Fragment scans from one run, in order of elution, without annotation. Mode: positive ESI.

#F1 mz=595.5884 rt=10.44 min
(226.949, 100)
(362.930, 46)
(158.965, 43)
(90.976, 20)
(392.928, 14)
(456.842, 12)
(252.875, 11)
(184.887, 10)
(592.366, 10)
(191.069, 9)

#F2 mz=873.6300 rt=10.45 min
(559.516, 100)
(560.521, 31)
(226.953, 19)
(559.450, 10)
(561.521, 7)
(337.106, 7)
(430.911, 6)
(362.923, 4)
(566.887, 4)
(158.964, 4)

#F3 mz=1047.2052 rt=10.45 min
(1047.202, 100)
(226.950, 25)
(430.917, 9)
(1024.697, 9)
(1024.199, 8)
(557.404, 6)
(1023.701, 5)
(362.927, 5)
(513.402, 4)
(1044.731, 4)

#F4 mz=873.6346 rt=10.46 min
(559.518, 100)
(560.523, 32)
(226.952, 20)
(561.524, 9)
(337.101, 8)
(430.912, 6)
(158.963, 6)
(566.893, 4)
(498.906, 4)
(362.926, 4)

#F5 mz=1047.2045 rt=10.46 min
(1047.206, 100)
(226.953, 30)
(362.929, 10)
(1024.209, 9)
(430.910, 8)
(513.391, 6)
(158.964, 6)
(1023.711, 5)
(1045.257, 5)
(1024.712, 4)

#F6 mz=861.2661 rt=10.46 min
(861.261, 100)
(430.914, 6)
(226.951, 5)
(859.672, 4)
(559.529, 4)
(728.991, 4)
(859.495, 3)
(859.082, 3)
(859.582, 3)
(859.307, 3)

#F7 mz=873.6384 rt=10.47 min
(559.519, 100)
(560.522, 28)
(226.951, 13)
(362.922, 7)
(430.913, 7)
(566.884, 6)
(337.099, 5)
(561.519, 4)
(158.963, 4)
(870.627, 3)

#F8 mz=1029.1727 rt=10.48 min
(1029.174, 100)
(365.129, 38)
(1025.661, 35)
(226.952, 21)
(1026.689, 14)
(158.962, 12)
(488.864, 12)
(1026.621, 11)
(685.435, 8)
(366.135, 8)

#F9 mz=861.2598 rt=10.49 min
(861.263, 100)
(226.954, 9)
(559.529, 7)
(859.589, 6)
(803.228, 6)
(362.927, 6)
(859.281, 5)
(201.074, 5)
(859.716, 4)
(857.548, 4)

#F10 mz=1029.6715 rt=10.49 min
(1029.667, 100)
(365.138, 64)
(226.952, 36)
(366.137, 29)
(1025.690, 22)
(1026.660, 22)
(158.964, 15)
(298.972, 11)
(430.917, 10)
(1027.766, 10)

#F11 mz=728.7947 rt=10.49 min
(685.436, 100)
(686.441, 44)
(706.478, 22)
(706.144, 22)
(705.465, 18)
(705.802, 18)
(706.818, 14)
(226.950, 12)
(687.452, 9)
(725.481, 7)

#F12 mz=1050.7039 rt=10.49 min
(1047.207, 100)
(1047.711, 62)
(1048.219, 55)
(1046.706, 55)
(1048.713, 37)
(226.947, 8)
(1017.695, 6)
(1023.705, 5)
(158.962, 5)
(917.552, 5)

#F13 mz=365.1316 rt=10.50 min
(365.135, 100)
(226.951, 20)
(90.977, 18)
(158.963, 15)
(363.247, 2)
(227.951, 2)
(363.175, 1)
(298.970, 1)
(159.971, 1)
(243.099, 1)

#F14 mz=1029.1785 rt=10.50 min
(1029.175, 100)
(365.135, 36)
(1025.665, 19)
(226.950, 17)
(1026.656, 15)
(366.135, 8)
(430.909, 6)
(1026.208, 6)
(362.921, 5)
(1027.580, 4)

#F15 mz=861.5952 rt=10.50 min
(861.598, 100)
(226.950, 19)
(859.951, 6)
(859.277, 5)
(859.604, 4)
(158.956, 4)
(556.849, 4)
(748.293, 3)
(362.921, 3)
(815.587, 3)

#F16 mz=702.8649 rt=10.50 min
(226.951, 100)
(430.914, 41)
(158.964, 39)
(362.928, 20)
(498.894, 17)
(699.466, 14)
(87.044, 12)
(431.917, 11)
(690.127, 9)
(81.032, 8)

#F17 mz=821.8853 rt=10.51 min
(821.890, 100)
(803.224, 43)
(803.554, 32)
(226.949, 25)
(802.894, 24)
(430.912, 21)
(803.883, 13)
(164.141, 12)
(802.544, 12)
(243.937, 10)

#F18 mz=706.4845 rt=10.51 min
(706.484, 100)
(226.951, 21)
(430.911, 18)
(362.926, 9)
(158.962, 8)
(365.133, 6)
(704.483, 5)
(498.901, 5)
(704.836, 4)
(704.143, 4)

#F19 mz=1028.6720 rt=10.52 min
(1028.672, 100)
(365.133, 37)
(226.951, 28)
(1025.667, 22)
(1026.698, 14)
(1026.655, 14)
(1026.197, 11)
(430.920, 9)
(216.922, 8)
(158.963, 8)

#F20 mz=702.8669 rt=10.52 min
(226.951, 100)
(430.917, 32)
(699.482, 16)
(698.955, 15)
(158.965, 13)
(362.926, 12)
(498.901, 12)
(566.882, 8)
(699.440, 7)
(431.918, 6)

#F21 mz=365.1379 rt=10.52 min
(365.135, 100)
(226.952, 21)
(90.976, 19)
(158.963, 18)
(227.954, 3)
(92.984, 2)
(363.236, 2)
(243.096, 1)
(81.961, 1)
(229.047, 1)

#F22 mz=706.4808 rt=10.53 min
(706.484, 100)
(226.952, 28)
(430.911, 22)
(365.136, 9)
(704.488, 9)
(362.927, 8)
(90.977, 4)
(704.973, 4)
(498.892, 4)
(704.147, 3)

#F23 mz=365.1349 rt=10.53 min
(365.134, 100)
(226.951, 22)
(90.977, 20)
(158.965, 13)
(227.950, 1)
(176.983, 1)
(363.241, 1)
(159.969, 1)
(101.071, 1)
(298.978, 1)

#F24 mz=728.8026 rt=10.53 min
(685.436, 100)
(686.443, 42)
(706.146, 31)
(705.457, 23)
(706.485, 18)
(705.802, 18)
(725.489, 11)
(687.446, 10)
(226.951, 8)
(725.149, 7)

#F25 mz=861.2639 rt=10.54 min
(861.263, 100)
(859.717, 7)
(226.952, 6)
(158.963, 5)
(859.616, 5)
(613.924, 3)
(857.602, 3)
(858.744, 3)
(525.365, 3)
(859.281, 3)

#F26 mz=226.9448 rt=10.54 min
(90.977, 100)
(158.964, 38)
(91.984, 2)
(108.988, 1)
(90.897, 1)

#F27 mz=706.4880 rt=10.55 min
(706.486, 100)
(226.952, 36)
(430.912, 13)
(158.963, 10)
(704.472, 7)
(704.968, 6)
(362.928, 5)
(498.904, 5)
(365.129, 4)
(703.843, 4)

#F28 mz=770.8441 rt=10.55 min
(226.952, 100)
(158.965, 27)
(430.916, 22)
(498.899, 22)
(362.923, 17)
(566.891, 16)
(294.937, 10)
(768.038, 5)
(748.175, 5)
(629.770, 4)

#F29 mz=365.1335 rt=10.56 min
(365.136, 100)
(226.951, 27)
(158.963, 17)
(90.976, 16)
(243.100, 2)
(227.958, 2)
(363.242, 1)
(363.178, 1)
(228.951, 1)
(244.963, 1)

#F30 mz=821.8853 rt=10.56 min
(821.889, 100)
(226.953, 42)
(803.563, 28)
(803.225, 21)
(802.885, 18)
(685.437, 14)
(430.923, 12)
(158.965, 10)
(803.886, 9)
(772.528, 9)

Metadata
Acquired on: maXis
Run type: blank
Study: Danone fermentation study
